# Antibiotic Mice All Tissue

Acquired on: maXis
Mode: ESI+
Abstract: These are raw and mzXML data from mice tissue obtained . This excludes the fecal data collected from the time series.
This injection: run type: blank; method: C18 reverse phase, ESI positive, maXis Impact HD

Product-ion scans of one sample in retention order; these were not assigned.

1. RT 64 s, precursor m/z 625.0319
393.9696 5
415.9759 3
455.9867 3
475.9943 4
477.9896 7
540.0080 15
541.0032 4
558.0181 4
622.0290 100
623.0331 28

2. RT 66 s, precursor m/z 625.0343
393.9672 4
415.9707 3
455.9888 4
475.9932 3
477.9870 6
540.0057 14
541.0072 3
558.0178 5
622.0285 100
623.0305 28

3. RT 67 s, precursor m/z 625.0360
393.9706 6
413.9727 3
455.9889 4
475.9905 3
477.9893 6
540.0045 18
541.0013 3
558.0164 5
622.0281 100
623.0322 28

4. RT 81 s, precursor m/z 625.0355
393.9722 4
413.9771 4
455.9833 4
475.9916 4
477.9871 6
540.0035 19
541.0107 5
558.0161 6
622.0281 100
623.0302 25

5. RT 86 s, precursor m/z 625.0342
393.9707 3
415.9717 3
455.9822 3
475.9944 4
477.9889 7
540.0067 17
541.0057 4
558.0142 5
622.0293 100
623.0325 29

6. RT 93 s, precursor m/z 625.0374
393.9708 5
413.9795 4
455.9878 3
475.9926 4
477.9925 8
540.0097 17
541.0135 4
558.0177 6
622.0300 100
623.0333 26

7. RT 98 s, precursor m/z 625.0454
393.9727 4
415.9715 3
455.9871 3
475.9944 3
477.9938 4
540.0060 12
541.0066 3
558.0207 6
622.0294 100
623.0331 30

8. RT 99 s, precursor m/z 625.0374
393.9677 3
413.9747 4
455.9878 4
475.9948 4
477.9887 5
540.0070 15
541.0079 4
558.0172 5
622.0302 100
623.0334 27

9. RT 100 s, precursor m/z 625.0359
393.9718 4
413.9769 2
455.9902 3
475.9959 3
477.9882 4
540.0063 13
541.0142 3
558.0212 4
622.0298 100
623.0328 26

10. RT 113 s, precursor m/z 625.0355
393.9721 4
413.9796 2
455.9908 3
475.9911 4
477.9893 5
540.0049 14
558.0178 4
622.0290 100
623.0306 25

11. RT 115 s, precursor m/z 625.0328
331.9496 2
393.9680 3
455.9859 3
475.9934 3
477.9914 6
540.0044 17
541.0118 3
558.0178 4
622.0294 100
623.0320 27

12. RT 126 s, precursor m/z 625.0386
393.9695 4
413.9782 2
455.9883 4
475.9945 3
477.9936 6
540.0083 16
541.0077 3
558.0164 6
622.0308 100
623.0331 29

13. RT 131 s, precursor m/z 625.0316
393.9697 3
415.9745 3
455.9887 3
475.9908 4
477.9903 6
540.0051 14
541.0094 3
558.0138 5
622.0273 100
623.0302 29

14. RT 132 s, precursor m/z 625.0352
393.9730 3
455.9854 2
475.9968 3
477.9847 6
540.0057 15
541.0071 3
558.0130 4
622.0298 100
623.0330 27

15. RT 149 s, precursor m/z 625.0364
393.9672 4
415.9699 2
455.9897 2
475.9975 3
477.9905 6
540.0031 14
541.0081 3
558.0170 4
622.0287 100
623.0320 23

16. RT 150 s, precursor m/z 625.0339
393.9726 4
413.9746 2
455.9868 3
475.9974 4
477.9917 7
540.0090 13
541.0138 2
558.0198 5
622.0302 100
623.0325 30

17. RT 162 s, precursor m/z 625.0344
331.9530 2
393.9717 4
455.9871 3
475.9952 3
477.9901 6
540.0065 14
541.0059 3
558.0201 5
622.0305 100
623.0331 27

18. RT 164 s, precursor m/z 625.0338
393.9671 3
413.9727 2
415.9724 2
455.9825 3
475.9952 5
477.9861 6
540.0039 14
558.0142 5
622.0269 100
623.0288 25

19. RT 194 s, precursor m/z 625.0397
393.9731 4
413.9779 2
455.9911 3
475.9953 2
477.9895 5
540.0064 13
541.0060 3
558.0212 5
622.0302 100
623.0333 28

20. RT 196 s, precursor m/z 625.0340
393.9719 4
455.9896 3
475.9933 3
477.9908 6
540.0054 15
541.0071 4
558.0163 4
622.0286 100
623.0322 26

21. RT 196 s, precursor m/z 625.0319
331.9533 4
393.9677 3
413.9733 3
475.9918 5
477.9844 6
540.0043 16
541.0024 3
558.0082 3
622.0272 100
623.0333 28

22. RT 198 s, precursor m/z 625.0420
393.9707 3
415.9718 3
455.9865 4
475.9940 4
477.9899 5
540.0035 15
541.0177 3
558.0198 5
622.0284 100
623.0333 28

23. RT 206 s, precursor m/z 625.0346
393.9717 5
415.9726 2
455.9947 3
475.9945 3
477.9912 7
540.0068 14
541.0085 3
558.0140 5
622.0295 100
623.0347 27

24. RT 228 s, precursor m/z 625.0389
393.9737 4
415.9731 3
455.9881 3
475.9926 4
477.9897 8
540.0048 17
558.0152 5
622.0293 100
623.0303 28

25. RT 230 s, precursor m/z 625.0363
331.9511 2
393.9715 3
455.9855 3
475.9902 5
477.9895 6
540.0078 18
541.0104 4
558.0154 4
622.0300 100
623.0309 25

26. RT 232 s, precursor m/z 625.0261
393.9670 3
413.9762 4
455.9846 5
475.9928 4
477.9907 9
540.0087 17
541.0059 5
558.0183 6
622.0288 100
623.0327 30

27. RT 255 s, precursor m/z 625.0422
393.9759 3
415.9765 3
455.9876 3
475.9974 3
477.9903 7
540.0084 15
541.0095 2
558.0169 5
622.0307 100
623.0329 26

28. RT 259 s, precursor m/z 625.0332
393.9701 3
415.9666 3
455.9854 3
475.9962 4
477.9878 6
540.0052 15
541.0051 3
558.0170 4
622.0279 100
623.0319 28

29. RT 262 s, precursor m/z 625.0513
393.9702 4
413.9770 4
415.9731 2
475.9963 4
477.9932 8
540.0144 11
541.0104 4
558.0168 5
622.0346 100
623.0370 29

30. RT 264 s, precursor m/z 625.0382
393.9703 3
413.9775 2
415.9810 2
475.9999 3
477.9890 7
540.0089 16
541.0056 3
558.0233 4
622.0319 100
623.0377 27

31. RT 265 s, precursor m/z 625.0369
393.9695 3
455.9920 2
475.9966 3
477.9882 4
540.0076 13
541.0098 3
558.0168 6
622.0308 100
623.0351 26

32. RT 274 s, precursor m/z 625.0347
393.9697 4
413.9756 2
455.9820 3
475.9922 5
477.9902 7
540.0014 17
541.0047 3
558.0175 5
622.0270 100
623.0286 24

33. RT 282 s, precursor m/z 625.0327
331.9590 4
393.9662 7
455.9837 4
475.9908 4
477.9845 7
540.0020 18
541.0099 5
558.0209 6
622.0275 100
623.0267 33

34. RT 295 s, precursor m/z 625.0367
393.9702 5
415.9752 3
455.9906 3
475.9930 5
477.9857 8
540.0057 16
541.0080 3
558.0142 6
622.0295 100
623.0288 22

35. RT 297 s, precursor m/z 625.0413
393.9736 4
413.9760 2
415.9790 2
475.9994 2
477.9962 4
540.0100 11
541.0141 3
558.0198 5
622.0338 100
623.0383 27

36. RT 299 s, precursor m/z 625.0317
393.9712 3
415.9775 3
455.9920 3
475.9948 4
477.9893 5
540.0060 16
541.0091 3
558.0120 5
622.0278 100
623.0311 28

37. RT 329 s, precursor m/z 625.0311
393.9716 3
455.9899 2
475.9903 3
477.9897 4
540.0040 13
541.0067 3
558.0173 4
622.0273 100
622.9731 2
623.0309 25

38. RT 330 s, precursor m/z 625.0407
393.9732 4
455.9840 3
475.9905 2
477.9910 7
540.0071 16
541.0110 3
558.0167 5
621.9353 3
622.0276 100
623.0332 27

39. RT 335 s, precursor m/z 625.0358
393.9700 2
455.9866 3
475.9895 2
477.9896 6
540.0068 15
541.0035 3
558.0160 5
622.0292 100
623.0322 26

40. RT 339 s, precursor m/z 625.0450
393.9708 4
395.9670 2
455.9880 3
475.9923 5
477.9903 6
540.0065 14
541.0123 3
558.0168 4
622.0278 100
623.0299 30

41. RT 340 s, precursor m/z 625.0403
393.9725 5
415.9718 2
455.9902 3
475.9938 4
477.9940 6
540.0068 13
541.0133 3
558.0163 5
622.0312 100
623.0325 30

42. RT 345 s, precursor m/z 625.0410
393.9658 2
455.9830 2
475.9932 4
477.9873 6
540.0000 14
541.0073 3
558.0075 6
622.0236 100
623.0287 26

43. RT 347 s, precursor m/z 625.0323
393.9728 4
413.9756 2
455.9880 3
475.9943 3
477.9916 5
540.0052 13
541.0161 2
558.0200 4
622.0308 100
623.0332 24

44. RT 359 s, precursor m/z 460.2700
101.0447 5
104.0612 7
107.0866 18
111.0425 6
119.0851 100
120.0926 8
135.0816 41
136.0865 6
191.0358 5
195.9715 5

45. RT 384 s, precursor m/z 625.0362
393.9720 3
415.9684 2
455.9864 3
475.9931 6
477.9877 6
540.0047 12
541.0075 3
558.0162 6
622.0295 100
623.0333 28

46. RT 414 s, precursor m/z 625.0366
331.9550 2
393.9774 4
455.9865 5
475.9938 4
477.9848 5
540.0093 15
558.0148 5
559.0127 2
622.0287 100
623.0312 26

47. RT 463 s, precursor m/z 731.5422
125.0003 4
184.0741 45
185.0722 8
285.9635 4
339.2341 5
377.2667 100
378.2601 16
447.0417 4
506.6555 4
522.2468 4

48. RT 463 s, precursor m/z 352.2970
107.0868 9
109.0996 13
161.1289 10
184.0727 100
189.1602 7
192.8947 6
245.2346 8
263.2428 9
264.2692 38
265.2638 16

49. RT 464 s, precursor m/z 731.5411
109.0978 8
184.0742 92
185.0745 6
285.9090 6
377.2032 16
377.2672 100
378.2654 33
378.3034 11
379.2694 8
516.7897 6

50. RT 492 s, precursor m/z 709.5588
184.0735 100
185.0806 15
186.0755 15
197.0622 6
351.2672 7
353.2644 24
354.2678 15
379.1389 7
379.2840 11
622.0281 6

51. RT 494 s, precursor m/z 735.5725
86.0987 3
184.0723 63
185.0712 7
245.0415 3
339.2820 4
378.2700 5
379.2820 100
380.2838 30
449.3226 4
644.7021 3

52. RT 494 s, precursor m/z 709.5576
184.0735 100
185.0761 28
186.0808 8
204.9190 4
233.0424 5
326.8284 5
353.2636 16
379.2726 9
380.2635 8

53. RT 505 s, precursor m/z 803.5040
184.0310 5
184.0727 100
185.0774 8
283.9989 18
284.9970 13
352.3224 5
520.4908 5

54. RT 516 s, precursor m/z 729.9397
144.0630 6
184.0742 100
185.0797 5
186.0779 18
187.0478 6
187.0726 6
204.0858 32
248.1719 4
548.5441 11
549.5429 5

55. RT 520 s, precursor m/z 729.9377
126.0589 16
184.0726 100
185.0768 7
186.0736 13
204.0871 53
264.2676 11
363.2902 7
393.3034 7
407.1664 6
548.5341 10

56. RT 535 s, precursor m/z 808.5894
104.1091 10
145.1003 6
184.0744 100
185.0761 11
199.0630 6
207.9916 7
240.1036 6
341.3000 6
478.3142 6
481.3462 6

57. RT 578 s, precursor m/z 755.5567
98.9917 4
104.1068 5
184.0765 100
306.2845 11
337.2617 6
337.2973 4
452.3269 4
462.2620 10
463.2802 5
502.2499 5

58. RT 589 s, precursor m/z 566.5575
252.2679 11
264.2653 100
265.2743 16
282.2758 60
283.2733 11
284.2921 11
292.2965 13
299.3094 11
310.3109 41
327.3370 17

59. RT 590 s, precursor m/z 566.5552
252.2674 14
264.2662 100
265.2692 15
281.2926 9
282.2772 42
283.2813 17
284.2985 7
309.3233 8
310.3117 54
311.3178 13

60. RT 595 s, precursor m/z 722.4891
495.2656 100
496.2719 21
551.3284 99
552.3311 44
553.3375 17
607.4000 53
608.3916 28
663.4573 45
664.4512 26
685.4196 16
